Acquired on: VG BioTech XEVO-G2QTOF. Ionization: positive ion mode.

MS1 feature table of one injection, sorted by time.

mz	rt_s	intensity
805.313	196	1.2e3
277.092	196	9.5e2
832.775	196	8.5e2
271.118	196	7.8e2
223.061	196	1.0e3
457.157	196	1.0e3
211.060	196	7.9e2
859.225	196	6.5e2
127.039	197	1.3e3
115.039	197	1.1e3
264.121	197	6.3e2
425.145	197	1.0e3
805.330	197	7.9e2
147.116	197	6.3e2
302.122	197	9.1e2
443.113	197	7.0e2
1033.366	197	6.3e2
456.073	197	1.9e3
632.196	197	7.9e2
217.083	197	5.5e2
253.107	197	7.5e2
457.149	197	7.3e2
443.119	197	1.1e3
296.105	197	7.9e2
442.132	197	7.8e2
302.132	197	6.3e2
326.140	198	8.4e2
206.082	198	1.0e3
422.198	198	8.4e2
627.303	198	8.1e2
622.248	198	1.1e3
182.081	198	1.7e3
757.201	198	5.7e2
1028.458	198	1.5e3
302.124	198	1.1e3
422.193	198	1.2e3
140.070	198	7.8e2
1043.414	198	1.0e3
602.246	198	1.1e3
624.274	199	1.0e3
